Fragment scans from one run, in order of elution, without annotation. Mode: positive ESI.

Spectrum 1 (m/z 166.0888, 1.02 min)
Top (above 60% of base peak) at m/z 84.9607.
Mid (5-25%) at m/z 80.9457,91.0528,103.0564,119.9610,120.0800.
Low (below 5%) at m/z 79.0538,95.0350,97.0092,108.9781,119.0222,121.0887,122.9156,136.9522,138.0177,143.9959,145.0770,149.9888.

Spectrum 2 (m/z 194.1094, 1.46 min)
Top (above 60% of base peak) at m/z 107.0491,135.0448.
Mid (5-25%) at m/z 84.9601,86.9541,99.0043,109.0286,110.9105,124.0480,124.1110,128.0194,128.9272,136.0490,137.0573,140.9531,164.9862,172.9604,174.9881,176.0709.

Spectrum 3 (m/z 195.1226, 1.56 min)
Top (above 60% of base peak) at m/z 107.0497.
High (25-60%) at m/z 135.0460.
Mid (5-25%) at m/z 84.9597,85.9446,100.0245,104.9573,114.9361,123.9626,131.9206,136.0482,140.9508,141.9694,150.9408,152.9744,154.9426,164.9878,174.9850,177.0330.

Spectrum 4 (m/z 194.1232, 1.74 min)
Top (above 60% of base peak) at m/z 135.0457.
High (25-60%) at m/z 107.0508.
Mid (5-25%) at m/z 79.0529,84.9623,90.9484,98.0622,105.0434,105.0715,108.0540,116.9093,118.9133,118.9434,122.0259,129.0231,131.0035,136.0494,172.9574,180.9258.

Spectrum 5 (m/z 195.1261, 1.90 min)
Top (above 60% of base peak) at m/z 107.0492,135.0440.
Mid (5-25%) at m/z 84.0137,84.9600,90.9520,92.8996,98.0454,98.0620,100.9665,113.9526,116.9317,118.9432,124.1119,134.8955,144.9615,146.9762,156.9778,169.0273.

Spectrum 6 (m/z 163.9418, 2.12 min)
Top (above 60% of base peak) at m/z 84.9607.
Mid (5-25%) at m/z 78.9988,80.9470,90.9433,91.0549,94.0266,95.0664,102.9719,103.0578,116.0391,117.9925,118.9428,120.0828,120.9797,121.0914,131.9335,133.0770,138.9570.

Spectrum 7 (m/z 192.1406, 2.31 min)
Top (above 60% of base peak) at m/z 135.0452.
High (25-60%) at m/z 107.0507.
Mid (5-25%) at m/z 105.0696,136.0460,168.9772.
Low (below 5%) at m/z 80.9406,105.9619,107.0003,112.8987,121.0845,122.0339,132.9510,133.0625,134.0847,147.0926,176.1228,186.9348.

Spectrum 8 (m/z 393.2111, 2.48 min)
Top (above 60% of base peak) at m/z 393.2089.
Mid (5-25%) at m/z 80.9486,82.9466,84.0802,118.0042,132.9662,135.0123,136.0735,149.0237,158.9311,196.0588,231.0695,233.8987,272.9407,293.9418,317.8996,340.2009,353.9679.

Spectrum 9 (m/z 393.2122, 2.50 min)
Top (above 60% of base peak) at m/z 393.2090.
Mid (5-25%) at m/z 84.9599,98.9852,118.9944,150.9389,156.9297,175.1156,238.8016,249.0155,265.9445,287.1218,295.1091,296.9049,311.1643,345.3723,350.8349,369.0427,369.8822.

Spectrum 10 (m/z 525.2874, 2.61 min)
Top (above 60% of base peak) at m/z 525.2860.
Mid (5-25%) at m/z 166.8636,202.8907,205.1387,259.0905,306.3634,324.9181,327.0483,332.3499,333.4031,346.1324,349.9334,362.9101,384.8720,385.0250,395.8187,438.9981,441.1915.

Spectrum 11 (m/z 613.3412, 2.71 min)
Top (above 60% of base peak) at m/z 613.3428.
Mid (5-25%) at m/z 103.0514,151.0871,216.9545,227.0623,231.1389,307.0404,331.9595,403.0708,405.9228,411.8333,418.8394,424.9311,460.3248,461.8752,462.3506,467.3781,510.3805.

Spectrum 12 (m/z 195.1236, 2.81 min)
Top (above 60% of base peak) at m/z 107.0484,135.0459.
Mid (5-25%) at m/z 91.0491,98.0637,99.0654,103.0541,111.0860,113.9623,132.9491,133.0655,136.0485,136.0917,137.0722,138.9647,146.0438,149.9057,154.0737,174.9747.

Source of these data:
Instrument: maXis
Method: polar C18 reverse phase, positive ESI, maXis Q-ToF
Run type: blank
Project: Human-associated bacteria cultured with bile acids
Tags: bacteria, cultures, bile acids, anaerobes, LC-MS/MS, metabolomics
